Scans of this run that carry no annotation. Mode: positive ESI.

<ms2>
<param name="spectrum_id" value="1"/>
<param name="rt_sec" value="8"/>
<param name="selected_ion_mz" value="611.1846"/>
<peakList>
<p mz="611.189" intensity="100"/>
<p mz="611.182" intensity="65"/>
<p mz="548.879" intensity="5"/>
<p mz="548.760" intensity="5"/>
<p mz="548.360" intensity="5"/>
<p mz="547.877" intensity="5"/>
<p mz="528.938" intensity="5"/>
<p mz="489.056" intensity="5"/>
<p mz="488.922" intensity="5"/>
<p mz="444.993" intensity="5"/>
<p mz="441.296" intensity="5"/>
<p mz="368.055" intensity="5"/>
<p mz="357.785" intensity="5"/>
<p mz="356.060" intensity="5"/>
<p mz="353.973" intensity="5"/>
<p mz="180.005" intensity="5"/>
<p mz="143.122" intensity="5"/>
</peakList>
</ms2>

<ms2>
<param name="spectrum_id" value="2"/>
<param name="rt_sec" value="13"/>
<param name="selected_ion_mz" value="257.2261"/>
<peakList>
<p mz="257.226" intensity="76"/>
<p mz="240.150" intensity="100"/>
<p mz="215.181" intensity="49"/>
<p mz="196.912" intensity="76"/>
<p mz="154.931" intensity="49"/>
</peakList>
</ms2>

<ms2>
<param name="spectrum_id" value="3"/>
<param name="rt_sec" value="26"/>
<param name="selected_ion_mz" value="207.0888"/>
<peakList>
<p mz="207.090" intensity="28"/>
<p mz="151.100" intensity="41"/>
<p mz="151.027" intensity="21"/>
<p mz="146.926" intensity="34"/>
<p mz="146.918" intensity="100"/>
<p mz="133.087" intensity="34"/>
<p mz="89.060" intensity="28"/>
</peakList>
</ms2>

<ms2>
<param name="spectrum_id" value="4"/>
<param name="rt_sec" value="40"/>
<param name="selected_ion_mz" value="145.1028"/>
<peakList>
<p mz="145.105" intensity="100"/>
<p mz="127.078" intensity="23"/>
<p mz="127.071" intensity="15"/>
<p mz="87.045" intensity="15"/>
<p mz="69.040" intensity="15"/>
<p mz="62.988" intensity="15"/>
<p mz="59.076" intensity="8"/>
</peakList>
</ms2>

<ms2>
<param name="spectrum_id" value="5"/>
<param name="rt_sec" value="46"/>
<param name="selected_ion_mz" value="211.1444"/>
<peakList>
<p mz="211.144" intensity="100"/>
<p mz="153.083" intensity="7"/>
<p mz="59.061" intensity="3"/>
</peakList>
</ms2>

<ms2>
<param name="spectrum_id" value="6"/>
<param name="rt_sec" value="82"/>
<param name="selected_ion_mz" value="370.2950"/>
<peakList>
<p mz="370.297" intensity="100"/>
<p mz="353.308" intensity="4"/>
<p mz="353.279" intensity="4"/>
<p mz="312.179" intensity="9"/>
<p mz="283.226" intensity="9"/>
<p mz="227.158" intensity="9"/>
</peakList>
</ms2>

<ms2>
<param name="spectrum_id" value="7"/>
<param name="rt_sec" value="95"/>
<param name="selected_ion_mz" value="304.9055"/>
<peakList>
<p mz="304.903" intensity="100"/>
<p mz="288.223" intensity="38"/>
<p mz="222.962" intensity="38"/>
<p mz="200.171" intensity="77"/>
<p mz="113.062" intensity="38"/>
</peakList>
</ms2>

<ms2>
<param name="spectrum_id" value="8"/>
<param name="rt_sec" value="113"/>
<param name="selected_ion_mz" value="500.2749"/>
<peakList>
<p mz="500.273" intensity="100"/>
<p mz="483.354" intensity="15"/>
<p mz="482.252" intensity="15"/>
<p mz="438.808" intensity="8"/>
<p mz="412.136" intensity="8"/>
<p mz="359.242" intensity="8"/>
<p mz="357.209" intensity="8"/>
<p mz="357.137" intensity="8"/>
<p mz="352.912" intensity="8"/>
<p mz="339.193" intensity="8"/>
<p mz="328.255" intensity="8"/>
<p mz="107.085" intensity="8"/>
<p mz="62.061" intensity="8"/>
</peakList>
</ms2>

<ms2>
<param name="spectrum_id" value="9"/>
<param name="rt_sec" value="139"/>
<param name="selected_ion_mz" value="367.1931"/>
<peakList>
<p mz="367.191" intensity="100"/>
<p mz="350.295" intensity="4"/>
<p mz="89.114" intensity="9"/>
<p mz="88.119" intensity="17"/>
<p mz="88.111" intensity="13"/>
</peakList>
</ms2>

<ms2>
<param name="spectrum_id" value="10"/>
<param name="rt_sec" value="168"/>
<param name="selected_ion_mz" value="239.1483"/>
<peakList>
<p mz="222.153" intensity="24"/>
<p mz="222.127" intensity="24"/>
<p mz="221.151" intensity="24"/>
<p mz="220.943" intensity="24"/>
<p mz="197.096" intensity="76"/>
<p mz="197.087" intensity="76"/>
<p mz="163.074" intensity="49"/>
<p mz="133.085" intensity="100"/>
<p mz="89.056" intensity="76"/>
</peakList>
</ms2>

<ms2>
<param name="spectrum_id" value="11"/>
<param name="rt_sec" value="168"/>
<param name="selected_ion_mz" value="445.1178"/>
<peakList>
<p mz="445.116" intensity="100"/>
<p mz="429.091" intensity="100"/>
<p mz="341.023" intensity="49"/>
<p mz="59.060" intensity="49"/>
</peakList>
</ms2>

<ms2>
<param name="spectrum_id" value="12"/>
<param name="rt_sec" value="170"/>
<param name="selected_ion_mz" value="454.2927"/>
<peakList>
<p mz="454.295" intensity="83"/>
<p mz="454.286" intensity="100"/>
<p mz="437.466" intensity="5"/>
<p mz="437.336" intensity="11"/>
<p mz="437.254" intensity="11"/>
<p mz="313.284" intensity="39"/>
<p mz="313.276" intensity="45"/>
<p mz="313.271" intensity="55"/>
<p mz="313.264" intensity="39"/>
<p mz="282.272" intensity="11"/>
<p mz="59.051" intensity="5"/>
</peakList>
</ms2>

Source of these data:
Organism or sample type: Homo sapiens
Preparation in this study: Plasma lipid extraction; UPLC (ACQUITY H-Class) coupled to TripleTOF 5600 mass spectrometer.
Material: plasma
Dataset: Comparable plasma lipid changes in patients with high-grade cervical intraepithelial neoplasia and patients with cervical cancer
Tags: Cervical cancer, Lipid metabolism
